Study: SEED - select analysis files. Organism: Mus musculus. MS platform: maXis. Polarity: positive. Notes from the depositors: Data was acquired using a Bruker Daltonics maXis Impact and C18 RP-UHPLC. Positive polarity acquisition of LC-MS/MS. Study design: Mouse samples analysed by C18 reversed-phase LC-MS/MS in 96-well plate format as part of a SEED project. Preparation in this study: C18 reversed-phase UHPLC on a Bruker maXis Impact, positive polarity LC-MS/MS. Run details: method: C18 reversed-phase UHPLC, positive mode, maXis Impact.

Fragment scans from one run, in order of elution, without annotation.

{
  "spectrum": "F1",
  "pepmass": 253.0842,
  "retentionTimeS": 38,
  "ions": [[118.066,15],[135.067,23],[136.063,43],[137.046,100],[144.044,9],[149.071,21],[161.071,13],[162.076,15],[163.053,15],[193.061,21],[207.078,9],[216.941,21],[219.032,11],[234.953,77]]
}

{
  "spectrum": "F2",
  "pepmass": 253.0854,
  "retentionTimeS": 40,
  "ions": [[118.067,12],[123.043,10],[135.068,23],[136.063,36],[137.047,100],[144.044,11],[149.071,19],[161.071,18],[163.052,10],[193.062,12],[198.929,13],[216.942,11],[234.953,76],[253.086,14]]
}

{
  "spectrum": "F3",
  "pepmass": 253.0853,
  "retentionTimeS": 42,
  "ions": [[118.065,10],[123.045,7],[135.068,12],[136.061,22],[137.046,100],[138.050,8],[144.046,7],[149.072,10],[161.073,14],[163.051,8],[193.063,8],[216.941,15],[234.952,67],[253.083,11]]
}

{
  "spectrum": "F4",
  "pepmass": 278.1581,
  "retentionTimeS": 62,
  "ions": [[145.071,6],[188.057,6],[198.931,10],[204.089,8],[214.075,8],[214.147,22],[216.944,16],[232.083,10],[234.952,100],[235.952,18],[236.952,8],[242.140,6],[248.942,9],[252.963,26]]
}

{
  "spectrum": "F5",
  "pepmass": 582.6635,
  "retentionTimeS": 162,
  "ions": [[96.049,6],[116.075,7],[126.055,18],[129.055,6],[138.055,100],[139.058,6],[168.067,18],[204.088,8],[261.030,7],[273.029,6],[419.082,6],[453.097,13],[479.108,9],[581.129,7]]
}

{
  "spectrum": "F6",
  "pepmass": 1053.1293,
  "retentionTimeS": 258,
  "ions": [[159.093,38],[160.094,7],[203.082,12],[210.086,8],[221.131,6],[249.125,8],[328.167,9],[346.176,6],[354.163,6],[890.381,100],[891.381,38],[892.388,11],[893.383,6],[1033.458,6]]
}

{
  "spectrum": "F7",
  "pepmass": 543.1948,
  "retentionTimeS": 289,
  "ions": [[147.117,23],[184.075,24],[355.265,48],[427.212,38],[429.231,45],[431.244,32],[445.228,64],[447.242,36],[463.238,31],[509.190,24],[525.187,32],[527.201,100],[541.317,88],[543.194,75]]
}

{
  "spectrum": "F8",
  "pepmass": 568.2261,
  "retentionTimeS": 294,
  "ions": [[393.211,10],[411.222,36],[412.225,11],[429.232,37],[430.235,10],[447.243,44],[448.247,11],[465.254,16],[491.179,10],[509.190,21],[527.200,100],[528.203,28],[545.211,47],[546.214,13]]
}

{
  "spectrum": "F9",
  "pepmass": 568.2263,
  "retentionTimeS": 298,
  "ions": [[393.213,12],[411.221,48],[412.226,14],[429.232,46],[430.237,12],[447.243,51],[448.246,14],[465.253,18],[491.178,10],[509.191,27],[527.199,100],[528.204,32],[545.210,48],[546.215,16]]
}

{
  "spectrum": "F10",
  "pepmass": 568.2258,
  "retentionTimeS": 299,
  "ions": [[393.211,14],[411.223,50],[412.224,14],[429.233,46],[430.239,14],[447.244,53],[448.244,13],[465.254,18],[509.190,24],[510.192,9],[527.201,100],[528.204,33],[545.211,50],[546.213,15]]
}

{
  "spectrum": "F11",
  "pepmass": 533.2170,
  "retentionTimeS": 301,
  "ions": [[142.939,65],[362.233,13],[417.240,16],[429.231,23],[435.248,12],[447.242,40],[448.250,12],[465.253,100],[466.260,24],[483.265,60],[484.265,16],[511.257,14],[531.363,29],[533.213,16]]
}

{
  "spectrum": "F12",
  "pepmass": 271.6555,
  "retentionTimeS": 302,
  "ions": [[118.042,14],[137.024,11],[197.062,17],[198.069,9],[213.092,25],[225.054,14],[226.064,39],[227.067,12],[237.056,26],[253.051,28],[254.058,35],[255.063,13],[269.082,100],[270.086,39]]
}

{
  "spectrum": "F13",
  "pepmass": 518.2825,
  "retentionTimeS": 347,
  "ions": [[395.225,15],[413.239,44],[414.243,18],[431.249,46],[432.259,24],[447.246,36],[449.261,100],[450.264,21],[465.257,90],[466.259,25],[467.271,56],[468.269,16],[495.270,15],[515.359,38]]
}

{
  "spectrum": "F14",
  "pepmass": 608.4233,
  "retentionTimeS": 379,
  "ions": [[357.282,100],[358.285,28],[359.288,4],[403.274,4],[411.269,4],[429.232,4],[431.250,15],[432.251,4],[447.244,18],[449.261,38],[450.263,9],[465.258,7],[467.271,20],[468.274,5]]
}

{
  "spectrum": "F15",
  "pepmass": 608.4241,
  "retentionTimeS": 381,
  "ions": [[357.282,100],[358.284,29],[411.270,11],[414.277,10],[429.234,13],[431.246,13],[447.243,22],[448.246,11],[449.258,44],[450.264,12],[467.267,13],[525.291,13],[605.332,12],[606.332,11]]
}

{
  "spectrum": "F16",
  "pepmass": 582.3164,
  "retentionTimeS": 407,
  "ions": [[487.316,13],[495.283,19],[513.295,40],[514.294,13],[531.304,77],[532.305,43],[533.304,11],[541.291,23],[549.315,67],[550.321,26],[559.300,100],[560.300,34],[563.333,16],[577.309,11]]
}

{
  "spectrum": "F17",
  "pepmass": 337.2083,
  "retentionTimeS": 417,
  "ions": [[97.972,2],[110.977,2],[203.061,2],[308.914,2],[319.150,2],[319.198,22],[320.199,6],[335.195,3],[337.208,100]]
}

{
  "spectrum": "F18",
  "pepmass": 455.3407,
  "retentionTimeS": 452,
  "ions": [[115.039,12],[121.104,5],[147.121,4],[161.135,5],[175.120,4],[187.152,4],[191.011,5],[203.181,4],[245.162,4],[370.886,5],[387.264,12],[405.275,6],[439.327,6],[455.337,100]]
}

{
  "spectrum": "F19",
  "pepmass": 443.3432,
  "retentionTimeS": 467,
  "ions": [[121.102,4],[133.103,5],[135.118,8],[441.297,15],[443.338,100]]
}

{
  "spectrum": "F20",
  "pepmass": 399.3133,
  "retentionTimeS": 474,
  "ions": [[175.020,3],[337.211,15],[338.209,3],[341.184,2],[373.198,2],[399.314,100]]
}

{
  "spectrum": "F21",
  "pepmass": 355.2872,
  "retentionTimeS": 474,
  "ions": [[317.185,13],[335.196,14],[355.289,100]]
}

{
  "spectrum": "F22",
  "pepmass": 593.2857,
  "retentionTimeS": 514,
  "ions": [[310.320,4],[533.261,9],[534.260,4],[535.271,5],[593.286,100]]
}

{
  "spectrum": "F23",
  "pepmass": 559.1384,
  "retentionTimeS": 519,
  "ions": [[223.069,9],[225.048,7],[227.045,9],[287.016,8],[299.069,6],[301.064,7],[308.910,5],[355.073,5],[357.073,12],[358.073,7],[374.103,4],[380.834,5],[559.140,100]]
}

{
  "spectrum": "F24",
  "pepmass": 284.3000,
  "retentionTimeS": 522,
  "ions": [[88.077,13],[102.095,5],[116.109,4],[284.301,100]]
}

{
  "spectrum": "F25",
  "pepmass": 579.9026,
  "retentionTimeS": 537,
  "ions": [[87.046,100],[400.854,16]]
}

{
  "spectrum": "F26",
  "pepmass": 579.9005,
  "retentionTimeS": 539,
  "ions": [[87.046,100],[417.255,14],[475.298,15]]
}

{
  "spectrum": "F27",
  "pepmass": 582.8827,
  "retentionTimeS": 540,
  "ions": [[87.047,19],[203.131,7],[299.144,9],[475.298,7],[559.381,14],[582.880,100]]
}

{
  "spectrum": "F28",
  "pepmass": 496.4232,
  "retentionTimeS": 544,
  "ions": [[90.979,6],[158.967,7],[226.956,8],[479.395,14],[496.423,100]]
}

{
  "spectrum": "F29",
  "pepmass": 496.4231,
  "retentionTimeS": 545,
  "ions": [[90.979,7],[158.969,13],[226.957,13],[402.857,5],[479.399,8],[494.565,5],[496.424,100]]
}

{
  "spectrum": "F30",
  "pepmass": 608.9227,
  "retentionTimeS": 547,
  "ions": [[87.046,100],[88.051,10],[115.078,10],[203.131,22],[261.174,10],[588.403,14]]
}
